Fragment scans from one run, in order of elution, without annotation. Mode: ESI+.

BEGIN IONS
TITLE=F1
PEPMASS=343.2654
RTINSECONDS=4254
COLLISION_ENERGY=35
307.2517 53
314.3372 70
325.1897 999
END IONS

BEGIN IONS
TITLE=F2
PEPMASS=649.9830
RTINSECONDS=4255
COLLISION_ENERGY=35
225.1943 136
271.0336 169
272.9137 89
311.3655 60
341.2835 64
374.0393 156
375.3123 573
404.1533 61
417.9124 74
437.3500 193
438.1408 79
453.3879 224
503.1623 73
519.4805 103
521.0384 999
568.3887 79
631.3677 77
632.2817 71
END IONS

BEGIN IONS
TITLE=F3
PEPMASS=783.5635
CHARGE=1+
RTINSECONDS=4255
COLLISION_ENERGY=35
401.4220 231
403.2825 229
454.3726 341
455.2557 243
472.0867 314
504.3457 406
522.4664 346
592.1342 298
604.9061 188
622.0201 593
652.0186 513
655.4161 245
668.4601 319
706.8397 177
724.4792 209
735.9222 253
737.8497 187
766.3957 999
END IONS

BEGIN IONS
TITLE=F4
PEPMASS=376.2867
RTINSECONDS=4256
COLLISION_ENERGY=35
108.9343 76
125.0398 64
167.1032 51
203.1169 54
253.1558 65
259.2118 76
276.8973 65
288.0363 125
292.0588 63
293.2359 91
294.1375 76
318.1932 54
319.1782 57
320.0717 57
330.7937 226
341.1519 57
358.2023 999
359.2932 164
END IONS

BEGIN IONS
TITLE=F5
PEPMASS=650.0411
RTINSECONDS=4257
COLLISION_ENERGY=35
196.9586 119
236.9963 125
270.7900 109
274.1683 178
311.0806 127
329.0750 191
341.2116 210
374.0668 110
375.2552 533
383.1765 136
401.1462 139
418.3464 104
437.2001 236
438.2684 178
453.3193 200
519.7541 134
521.1157 999
632.3727 229
END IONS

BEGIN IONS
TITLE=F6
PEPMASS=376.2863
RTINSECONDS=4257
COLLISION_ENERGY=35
119.0286 103
126.9272 91
141.1099 98
168.1906 141
283.0803 102
284.9842 111
294.0662 89
297.9863 123
313.1465 198
319.2982 63
327.2857 290
330.1432 102
331.2615 60
341.3460 175
345.1940 75
354.9400 100
358.0259 999
358.9065 272
END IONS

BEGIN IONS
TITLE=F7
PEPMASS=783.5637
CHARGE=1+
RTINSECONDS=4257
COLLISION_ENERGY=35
270.9742 289
272.1209 261
336.1242 272
381.3483 382
519.0849 591
520.3525 437
523.5367 351
534.0266 413
535.4412 281
539.3253 559
593.0067 242
651.6005 391
652.2829 999
683.8720 250
692.3188 318
705.7379 383
766.3221 778
767.2603 271
END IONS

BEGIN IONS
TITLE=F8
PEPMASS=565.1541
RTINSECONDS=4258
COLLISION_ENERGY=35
271.0988 999
433.0538 466
END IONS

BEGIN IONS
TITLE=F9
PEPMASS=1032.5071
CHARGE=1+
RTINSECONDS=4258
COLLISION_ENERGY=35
705.4281 41
723.4281 437
852.3977 200
870.3275 999
885.2039 114
1014.1671 47
END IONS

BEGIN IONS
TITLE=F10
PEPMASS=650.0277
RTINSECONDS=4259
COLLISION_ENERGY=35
271.1207 406
329.1762 318
341.3959 150
375.2120 497
401.1439 194
437.2881 857
453.3726 212
454.2224 145
487.2573 192
502.0510 214
519.2870 164
520.5074 304
521.2435 999
604.2007 188
613.7571 168
617.4904 148
631.2940 360
632.4160 255
END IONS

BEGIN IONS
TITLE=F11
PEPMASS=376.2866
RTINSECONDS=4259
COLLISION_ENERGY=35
125.0449 95
149.0278 118
209.0859 57
231.0458 119
271.0163 41
283.2438 41
284.9596 65
303.9225 42
313.1236 126
317.1103 62
327.0752 65
334.2331 110
340.2185 202
341.0588 44
348.2176 56
354.8118 54
358.4316 999
359.1131 326
END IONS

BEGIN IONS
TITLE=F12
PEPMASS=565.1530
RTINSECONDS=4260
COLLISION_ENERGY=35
271.1005 999
403.1634 46
433.1039 457
547.4470 47
END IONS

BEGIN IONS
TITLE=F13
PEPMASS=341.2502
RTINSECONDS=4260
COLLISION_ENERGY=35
247.2509 42
323.2221 999
END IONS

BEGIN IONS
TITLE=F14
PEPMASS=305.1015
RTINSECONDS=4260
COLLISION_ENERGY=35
203.0154 999
END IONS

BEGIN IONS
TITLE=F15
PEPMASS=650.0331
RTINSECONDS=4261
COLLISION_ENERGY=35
271.1298 271
274.1179 208
319.1399 210
333.3222 200
342.3096 242
373.1001 206
375.3412 592
437.2726 857
446.1317 340
453.3516 428
519.8466 284
521.3710 999
567.5089 197
603.2564 351
604.3270 274
625.6765 228
631.3705 677
632.2831 226
END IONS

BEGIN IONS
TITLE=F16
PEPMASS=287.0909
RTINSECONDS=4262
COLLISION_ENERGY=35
203.0025 999
END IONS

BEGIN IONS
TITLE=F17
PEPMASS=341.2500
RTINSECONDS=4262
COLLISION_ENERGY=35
323.2953 999
END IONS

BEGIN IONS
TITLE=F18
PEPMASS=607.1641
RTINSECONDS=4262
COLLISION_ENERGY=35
271.0208 999
475.1533 598
589.2592 93
END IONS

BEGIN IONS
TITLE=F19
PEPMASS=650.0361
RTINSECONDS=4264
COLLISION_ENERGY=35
271.0543 110
313.3179 94
359.2155 94
375.3035 291
417.4591 94
425.2470 386
437.3401 999
438.2855 148
439.3843 91
453.1855 410
454.4636 107
507.2725 109
520.5428 178
521.4222 212
561.2357 110
589.5981 165
631.6210 582
632.7252 133
END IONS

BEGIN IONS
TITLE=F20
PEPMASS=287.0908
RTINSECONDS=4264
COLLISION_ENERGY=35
203.0004 999
END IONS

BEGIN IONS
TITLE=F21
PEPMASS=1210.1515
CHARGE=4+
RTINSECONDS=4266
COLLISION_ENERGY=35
657.0597 387
703.0834 95
745.1907 257
751.4688 462
813.4307 128
1047.5466 191
1048.7128 171
1054.4104 358
1156.1287 636
1191.8180 155
1192.4839 437
1261.4763 733
1393.3046 344
1394.0135 187
1420.7848 999
1426.6295 680
1476.3925 830
1772.2673 302
END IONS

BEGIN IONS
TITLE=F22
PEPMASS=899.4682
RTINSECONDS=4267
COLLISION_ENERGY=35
614.4485 51
648.5044 182
719.5522 74
737.4393 999
845.4047 96
863.4997 46
END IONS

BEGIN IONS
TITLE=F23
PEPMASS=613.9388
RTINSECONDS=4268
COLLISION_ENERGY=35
279.1302 318
283.2472 338
358.3068 381
425.3843 299
441.0036 389
465.5455 638
467.2883 383
469.3798 399
511.5622 334
513.5377 419
539.8076 362
553.2921 654
569.3421 671
577.3000 360
581.5348 999
590.9014 563
595.2446 361
596.4930 325
END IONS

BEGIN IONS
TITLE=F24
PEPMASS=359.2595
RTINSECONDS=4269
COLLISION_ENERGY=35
106.0286 74
150.8143 56
165.1473 55
179.0521 44
227.0510 46
253.1091 46
285.1131 79
286.7263 58
296.2922 108
300.2716 51
302.9420 52
315.3357 73
323.3197 54
326.8141 63
330.0294 50
341.3388 999
342.2608 87
343.1855 56
END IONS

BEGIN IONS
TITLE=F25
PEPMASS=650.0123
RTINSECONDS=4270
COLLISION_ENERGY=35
271.0476 162
275.0161 99
375.1182 92
425.2888 366
426.4459 118
437.1499 999
438.2580 315
453.3563 737
465.5556 141
488.5728 95
501.6904 90
521.3691 93
568.4799 259
574.2906 85
589.4377 159
625.2624 118
631.2955 179
632.3707 298
END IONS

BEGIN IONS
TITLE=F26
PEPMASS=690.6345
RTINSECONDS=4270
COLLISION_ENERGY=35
271.2538 93
275.0215 70
286.9547 84
349.3820 70
516.2349 67
549.3670 112
579.2263 66
600.4308 107
604.4171 122
618.0809 185
634.8552 112
642.5344 70
646.0828 103
655.5154 79
658.2766 442
672.4724 999
673.6003 139
674.4641 338
END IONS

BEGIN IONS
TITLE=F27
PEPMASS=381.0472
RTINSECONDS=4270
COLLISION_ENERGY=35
152.9341 48
192.9739 48
233.0669 44
239.1289 45
321.2427 72
334.9202 63
338.1998 55
353.4163 46
362.2799 295
363.2666 999
END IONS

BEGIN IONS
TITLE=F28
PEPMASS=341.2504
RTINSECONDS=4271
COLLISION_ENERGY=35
247.1901 48
323.1835 999
END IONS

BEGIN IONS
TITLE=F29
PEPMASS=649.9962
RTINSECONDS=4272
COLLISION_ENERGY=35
270.9030 121
272.1261 58
311.2232 79
338.3536 62
375.2990 132
391.4691 55
407.2343 159
425.2474 430
437.3276 999
438.2728 143
453.2559 371
465.3179 216
520.9301 86
568.9532 106
589.3878 55
605.4260 97
617.7048 101
631.3447 102
END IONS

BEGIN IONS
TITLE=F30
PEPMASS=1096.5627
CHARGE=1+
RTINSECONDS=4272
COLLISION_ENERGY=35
683.1659 49
772.3335 700
898.4954 93
933.6404 145
934.4421 999
1060.3651 75
END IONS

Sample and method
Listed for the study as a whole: Petroselinum crispum, blank sample
Mass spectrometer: LTQ-FT (Thermo Fisher Scientific)
This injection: treatment: greenhouse grown, 34S labeled; organism: Petroselinum crispum; tissue: shoot; cultivar: Paramount
Dataset: LC-MS analysis of parsley
Repository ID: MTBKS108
